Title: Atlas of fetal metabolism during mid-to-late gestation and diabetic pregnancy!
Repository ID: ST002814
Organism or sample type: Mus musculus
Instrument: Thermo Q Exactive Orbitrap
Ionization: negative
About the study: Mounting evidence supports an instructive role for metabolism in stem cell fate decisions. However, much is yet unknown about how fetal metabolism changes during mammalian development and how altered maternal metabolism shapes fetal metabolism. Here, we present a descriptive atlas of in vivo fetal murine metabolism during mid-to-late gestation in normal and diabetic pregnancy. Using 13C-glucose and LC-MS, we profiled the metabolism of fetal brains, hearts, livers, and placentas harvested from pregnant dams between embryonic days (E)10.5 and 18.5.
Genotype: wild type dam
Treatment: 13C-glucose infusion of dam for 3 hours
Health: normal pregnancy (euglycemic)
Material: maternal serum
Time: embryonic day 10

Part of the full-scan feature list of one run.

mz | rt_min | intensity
221.1530 | 1.63 | 2.9e5
211.1687 | 1.63 | 2.8e5
412.1743 | 1.63 | 2.8e5
307.1901 | 1.63 | 2.7e5
341.2791 | 1.63 | 2.2e5
763.5567 | 1.63 | 1.6e5
344.2793 | 1.63 | 1.3e5
500.2753 | 1.68 | 4.4e5
209.1168 | 1.68 | 4.4e5
183.1374 | 1.68 | 3.7e5
309.1695 | 1.68 | 3.3e5
85.0278 | 1.68 | 2.9e5
255.1727 | 1.68 | 2.5e5
278.1982 | 1.68 | 2.5e5
233.1533 | 1.68 | 2.0e5
117.0176 | 1.68 | 2.0e5
235.1690 | 1.68 | 1.9e5
295.1533 | 1.72 | 4.8e5
198.1846 | 1.72 | 4.7e5
280.2931 | 1.72 | 4.7e5
524.2750 | 1.72 | 4.7e5
156.1139 | 1.72 | 4.5e5
325.2562 | 1.72 | 4.1e5
619.2854 | 1.72 | 4.0e5
251.1275 | 1.72 | 3.9e5
281.1392 | 1.72 | 3.8e5
280.2884 | 1.72 | 3.8e5
149.0227 | 1.72 | 3.1e5
169.0853 | 1.72 | 3.0e5
308.2217 | 1.72 | 2.9e5
429.1929 | 1.72 | 2.9e5
227.2228 | 1.72 | 2.7e5
429.1536 | 1.72 | 2.5e5
326.2320 | 1.72 | 2.3e5
209.1530 | 1.72 | 2.2e5
323.1849 | 1.72 | 2.0e5
207.1013 | 1.72 | 1.2e5
165.0391 | 1.77 | 4.2e5
476.2760 | 1.77 | 4.1e5
480.3071 | 1.77 | 4.0e5
602.3067 | 1.77 | 4.0e5
280.1963 | 1.77 | 3.0e5
437.2651 | 1.77 | 2.9e5
151.0383 | 1.77 | 2.4e5
280.2977 | 1.77 | 2.2e5
349.2365 | 1.77 | 2.1e5
325.1640 | 1.77 | 2.0e5
167.1060 | 1.77 | 2.0e5
435.2492 | 1.77 | 1.7e5
433.1485 | 1.82 | 5.6e5
409.2339 | 1.82 | 5.1e5
113.0591 | 1.82 | 4.2e5
279.1223 | 1.82 | 3.8e5
255.1925 | 1.82 | 3.5e5
154.0982 | 1.82 | 3.3e5
554.3068 | 1.82 | 3.2e5
606.3372 | 1.82 | 3.2e5
239.1277 | 1.82 | 3.1e5
200.1276 | 1.82 | 3.1e5
433.2334 | 1.82 | 3.1e5
227.1274 | 1.82 | 3.1e5
311.1484 | 1.82 | 3.0e5
119.0484 | 1.82 | 2.8e5
198.1119 | 1.82 | 2.7e5
225.1117 | 1.82 | 2.3e5
155.6076 | 1.82 | 2.2e5
570.3382 | 1.82 | 2.2e5
159.1373 | 1.82 | 2.2e5
137.0589 | 1.82 | 1.8e5
193.1218 | 1.82 | 1.4e5
165.0905 | 1.82 | 1.4e5
299.2211 | 1.82 | 1.4e5
271.1537 | 1.82 | 1.4e5
317.1590 | 1.82 | 1.3e5
329.1587 | 1.82 | 1.3e5
375.1797 | 1.86 | 4.3e5
185.1167 | 1.86 | 3.8e5
309.2054 | 1.86 | 3.6e5
217.0160 | 1.86 | 3.5e5
297.1331 | 1.86 | 3.2e5
150.9466 | 1.86 | 2.1e5
387.1823 | 1.86 | 1.8e5
343.1895 | 1.86 | 1.7e5
213.1117 | 1.86 | 1.7e5
153.0904 | 1.86 | 1.6e5
301.1279 | 1.86 | 1.4e5
285.1692 | 1.86 | 1.3e5
139.0747 | 1.86 | 1.3e5
193.0855 | 1.86 | 1.1e5
171.0646 | 1.86 | 1.1e5
154.0857 | 1.86 | 1.0e5
405.2624 | 1.91 | 5.4e5
514.2816 | 1.91 | 4.4e5
227.1751 | 1.91 | 4.3e5
186.1120 | 1.91 | 3.5e5
431.2083 | 1.91 | 3.3e5
173.1167 | 1.91 | 2.6e5
445.1117 | 1.91 | 2.1e5
253.1068 | 1.91 | 2.1e5
257.1380 | 1.91 | 2.1e5
273.1332 | 1.91 | 2.0e5
243.1223 | 1.91 | 2.0e5
211.0961 | 1.91 | 1.8e5
313.1181 | 1.91 | 1.8e5
281.1015 | 1.91 | 1.7e5
313.1277 | 1.91 | 1.6e5
111.0435 | 1.91 | 1.4e5
389.1951 | 1.91 | 1.4e5
167.0697 | 1.91 | 1.4e5
245.1381 | 1.91 | 1.2e5
156.1012 | 1.91 | 1.1e5
157.0852 | 1.96 | 5.6e5
311.0757 | 1.96 | 5.0e5
241.1068 | 1.96 | 4.3e5
185.0802 | 1.96 | 3.5e5
145.1216 | 1.96 | 3.4e5
271.1905 | 1.96 | 3.1e5
227.0911 | 1.96 | 3.1e5
183.1010 | 1.96 | 3.1e5
281.1743 | 1.96 | 2.9e5
215.0909 | 1.96 | 2.4e5
187.0959 | 1.96 | 2.4e5
199.0961 | 1.96 | 2.4e5
299.1479 | 1.96 | 2.2e5
239.0911 | 1.96 | 2.2e5
267.0861 | 1.96 | 2.1e5
184.0962 | 1.96 | 2.0e5
271.1177 | 1.96 | 2.0e5
201.1116 | 1.96 | 1.9e5
213.0754 | 1.96 | 1.9e5
164.9763 | 1.96 | 1.6e5
229.1068 | 1.96 | 1.6e5
315.1431 | 1.96 | 1.6e5
257.1020 | 1.96 | 1.5e5
197.0804 | 1.96 | 1.4e5
259.1173 | 1.96 | 1.4e5
251.0911 | 1.96 | 1.4e5
269.1018 | 1.96 | 1.4e5
255.0860 | 1.96 | 1.3e5
297.0966 | 1.96 | 1.0e5
125.0590 | 1.96 | 1.0e5
347.2212 | 1.96 | 1.0e5
115.0019 | 1.96 | 9.0e4
283.1174 | 2.01 | 5.5e5
159.0645 | 2.01 | 5.2e5
255.1589 | 2.01 | 5.0e5
127.0747 | 2.01 | 4.6e5
170.0805 | 2.01 | 4.1e5
267.1227 | 2.01 | 3.7e5
295.1171 | 2.01 | 3.0e5
285.1328 | 2.01 | 2.9e5
267.1591 | 2.01 | 2.8e5
203.0909 | 2.01 | 2.6e5
215.0003 | 2.01 | 2.2e5
201.0753 | 2.01 | 1.9e5
243.1588 | 2.01 | 1.9e5
202.1069 | 2.01 | 1.9e5
182.0442 | 2.01 | 1.9e5
685.4317 | 2.01 | 1.8e5
173.0803 | 2.01 | 1.6e5
243.0859 | 2.01 | 1.4e5
163.0383 | 2.01 | 1.3e5
217.1067 | 2.01 | 1.2e5
233.1017 | 2.01 | 1.2e5
311.1121 | 2.01 | 6.9e4
239.9958 | 2.05 | 1.7e5
203.0004 | 2.10 | 3.2e5
144.0437 | 2.10 | 2.2e5
165.0540 | 2.10 | 1.7e5
137.0227 | 2.15 | 2.0e5
171.0104 | 2.15 | 1.9e5
113.0227 | 2.15 | 1.8e5
93.0327 | 2.15 | 1.4e5
182.9874 | 2.15 | 1.1e5
173.9891 | 2.15 | 8.7e4
161.1166 | 2.15 | 6.9e4
843.5548 | 2.15 | 4.2e4
133.0043 | 2.15 | 3.7e4
190.0527 | 2.20 | 4.0e5
179.0099 | 2.20 | 3.6e5
665.2983 | 2.20 | 1.2e5
242.0060 | 2.20 | 9.0e4
172.9300 | 2.20 | 8.3e4
173.0161 | 2.20 | 7.0e4
353.0083 | 2.20 | 7.0e4
206.0207 | 2.20 | 6.9e4
133.0499 | 2.20 | 5.0e4
135.0615 | 2.20 | 4.5e4
91.0204 | 2.25 | 4.7e5
243.0220 | 2.25 | 1.5e5
156.0649 | 2.25 | 1.4e5
249.0867 | 2.25 | 1.0e5
103.0747 | 2.25 | 9.1e4
182.9710 | 2.25 | 8.9e4
172.0388 | 2.25 | 8.3e4
237.0899 | 2.25 | 6.1e4
249.0326 | 2.25 | 5.0e4
161.0803 | 2.25 | 4.3e4
149.0802 | 2.25 | 4.1e4
186.1119 | 2.30 | 2.5e5
206.1381 | 2.30 | 1.7e5
182.9370 | 2.30 | 1.1e5
280.0942 | 2.30 | 5.9e4
116.9268 | 2.30 | 5.4e4
209.0440 | 2.30 | 4.3e4
337.2005 | 2.30 | 4.0e4
208.0058 | 2.30 | 4.0e4
283.3179 | 2.30 | 3.9e4
137.0590 | 2.30 | 2.8e4
171.0547 | 2.35 | 1.6e5
182.9543 | 2.35 | 9.0e4
173.9852 | 2.35 | 8.1e4
139.0053 | 2.35 | 5.7e4
184.9510 | 2.35 | 3.3e4
214.1071 | 2.35 | 3.1e4
98.0231 | 2.40 | 5.4e4
247.0268 | 2.40 | 4.6e4
169.0489 | 2.40 | 3.2e4
105.9877 | 2.46 | 9.9e4
415.0798 | 2.46 | 5.1e4
152.0699 | 2.46 | 4.0e4
337.0369 | 2.46 | 3.8e4
127.0496 | 2.46 | 3.5e4
241.0816 | 2.51 | 3.8e5
245.0919 | 2.51 | 1.8e5
277.0584 | 2.51 | 1.0e5
727.3694 | 2.51 | 5.4e4
98.9541 | 2.56 | 1.8e5
183.0299 | 2.56 | 7.7e4
109.0276 | 2.56 | 5.2e4
217.0703 | 2.56 | 5.0e4
411.1864 | 2.56 | 3.6e4
272.0174 | 2.56 | 2.5e4
285.0715 | 2.56 | 2.5e4
121.0390 | 2.61 | 3.8e5
304.0770 | 2.61 | 8.7e4
185.0438 | 2.61 | 4.5e4
182.9456 | 2.61 | 3.1e4
279.0555 | 2.61 | 2.8e4
188.0336 | 2.61 | 2.3e4
99.0071 | 2.67 | 9.6e4
182.8982 | 2.67 | 8.0e4
187.0595 | 2.67 | 6.7e4
242.0115 | 2.67 | 4.8e4
229.0374 | 2.67 | 3.2e4
146.0264 | 2.67 | 3.0e4
151.0495 | 2.72 | 5.4e5
144.0649 | 2.72 | 2.9e5
176.0371 | 2.72 | 1.9e5
263.0581 | 2.72 | 1.4e5
173.0439 | 2.72 | 7.7e4
131.0332 | 2.72 | 6.7e4
186.0754 | 2.72 | 5.2e4
417.1172 | 2.72 | 4.7e4
174.0214 | 2.72 | 3.2e4
171.0282 | 2.72 | 2.1e4
191.0908 | 2.72 | 1.9e4
242.9815 | 2.77 | 3.2e5
361.0442 | 2.77 | 8.0e4
184.9663 | 2.77 | 6.1e4
166.9557 | 2.77 | 3.0e4
232.0602 | 2.77 | 2.9e4
229.1178 | 2.77 | 2.7e4
416.9463 | 2.77 | 2.5e4
351.1561 | 2.77 | 2.5e4
885.5451 | 2.77 | 2.1e4
142.0492 | 2.82 | 4.4e5
182.9375 | 2.82 | 9.7e4
194.0112 | 2.82 | 8.7e4
122.9658 | 2.82 | 8.1e4
125.0227 | 2.82 | 4.5e4
188.9378 | 2.82 | 4.3e4
182.9292 | 2.82 | 4.0e4
152.9845 | 2.82 | 4.0e4
188.0549 | 2.82 | 2.3e4
158.0443 | 2.82 | 2.1e4
202.0494 | 2.87 | 4.2e5
231.0760 | 2.87 | 9.1e4
124.9897 | 2.87 | 7.3e4
191.0809 | 2.87 | 6.8e4
211.0361 | 2.87 | 4.8e4
290.0278 | 2.87 | 3.0e4
280.3855 | 2.87 | 2.8e4
126.0543 | 2.87 | 1.9e4
112.0387 | 2.87 | 1.6e4
155.0696 | 2.93 | 2.1e5
188.0008 | 2.93 | 1.3e5
138.0543 | 2.93 | 1.1e5
151.0053 | 2.93 | 4.9e4
255.3381 | 2.93 | 2.5e4
224.0307 | 2.93 | 2.2e4
168.9979 | 2.93 | 2.1e4
208.9332 | 2.93 | 2.1e4
138.9398 | 2.93 | 2.1e4
284.0862 | 2.93 | 2.1e4
85.0279 | 2.98 | 3.0e5
199.0596 | 2.98 | 2.4e5
154.0618 | 2.98 | 1.2e5
137.0339 | 2.98 | 6.2e4
280.2139 | 2.98 | 4.9e4
713.3542 | 2.98 | 4.9e4
255.1888 | 2.98 | 4.7e4
169.0160 | 2.98 | 4.5e4
135.9433 | 2.98 | 3.0e4
113.0339 | 2.98 | 3.0e4
97.0642 | 2.98 | 2.6e4
152.0448 | 2.98 | 2.6e4
140.9764 | 2.98 | 2.5e4
255.2454 | 2.98 | 2.3e4
320.8938 | 2.98 | 2.0e4
119.0697 | 3.03 | 1.0e5
188.0913 | 3.03 | 1.0e5
115.0019 | 3.03 | 7.9e4
263.0434 | 3.03 | 7.2e4
186.0545 | 3.03 | 4.9e4
177.0212 | 3.03 | 4.6e4
151.0148 | 3.03 | 3.7e4
227.1641 | 3.03 | 3.5e4
265.0399 | 3.03 | 3.4e4
248.0787 | 3.03 | 2.6e4
204.9117 | 3.03 | 2.6e4
162.0214 | 3.03 | 2.3e4
471.0549 | 3.03 | 2.2e4
111.0057 | 3.03 | 1.9e4
227.0659 | 3.08 | 2.8e5
182.9542 | 3.08 | 8.9e4
182.9552 | 3.08 | 8.5e4
290.0617 | 3.08 | 7.0e4
249.0480 | 3.08 | 3.9e4
230.0760 | 3.08 | 3.3e4
397.1708 | 3.08 | 3.1e4
199.9587 | 3.08 | 3.1e4
438.1528 | 3.08 | 2.2e4
465.1967 | 3.08 | 2.0e4
137.9849 | 3.08 | 1.5e4
133.9900 | 3.14 | 5.1e5
217.0022 | 3.14 | 5.0e5
197.9617 | 3.14 | 8.8e4
445.0763 | 3.14 | 6.2e4
215.1022 | 3.14 | 5.3e4
164.9849 | 3.14 | 3.2e4
233.0112 | 3.14 | 3.1e4
153.0306 | 3.14 | 3.0e4
362.0650 | 3.14 | 2.4e4
311.0484 | 3.14 | 2.3e4
227.9957 | 3.19 | 2.0e5
432.1387 | 3.19 | 7.9e4
184.9664 | 3.19 | 5.6e4
204.0335 | 3.19 | 3.6e4
158.0594 | 3.19 | 2.8e4
204.0734 | 3.19 | 1.8e4
242.0211 | 3.19 | 1.5e4
115.0019 | 3.24 | 8.8e4
415.1524 | 3.24 | 5.5e4
390.9672 | 3.24 | 3.6e4
145.0125 | 3.24 | 2.2e4
167.0451 | 3.24 | 2.0e4
142.0982 | 3.24 | 2.0e4
226.0470 | 3.30 | 1.0e5
222.0757 | 3.30 | 9.3e4
136.9896 | 3.30 | 7.7e4
378.0300 | 3.30 | 4.5e4
204.0977 | 3.30 | 2.9e4
203.9880 | 3.30 | 2.6e4
266.0397 | 3.30 | 2.5e4
204.0751 | 3.30 | 2.3e4
252.0725 | 3.35 | 4.7e4
172.0599 | 3.35 | 4.0e4
182.9790 | 3.35 | 3.9e4
240.0838 | 3.35 | 2.7e4
299.0885 | 3.35 | 1.3e4
204.0950 | 3.40 | 2.6e4
181.0851 | 3.40 | 2.3e4
100.0387 | 3.40 | 1.9e4
179.0334 | 3.46 | 2.1e5
440.0745 | 3.46 | 1.8e5
207.0860 | 3.46 | 4.1e4
188.0334 | 3.46 | 2.0e4
111.0071 | 3.46 | 1.7e4
322.0754 | 3.46 | 1.5e4
87.0071 | 3.51 | 5.0e5
233.9828 | 3.51 | 1.6e5
423.0881 | 3.51 | 1.5e5
385.9656 | 3.51 | 1.1e5
446.9914 | 3.51 | 1.0e5
79.9553 | 3.51 | 9.1e4
115.0018 | 3.51 | 6.9e4
431.1102 | 3.51 | 6.1e4
273.9755 | 3.51 | 5.3e4
263.0379 | 3.51 | 4.6e4
182.0443 | 3.51 | 3.1e4
132.0108 | 3.51 | 3.1e4
132.0433 | 3.51 | 2.7e4
507.9484 | 3.51 | 2.4e4
463.9422 | 3.51 | 2.4e4
454.0898 | 3.51 | 2.2e4
249.9570 | 3.51 | 2.1e4
138.9858 | 3.51 | 1.9e4
200.0007 | 3.56 | 9.6e4
259.0129 | 3.56 | 8.4e4
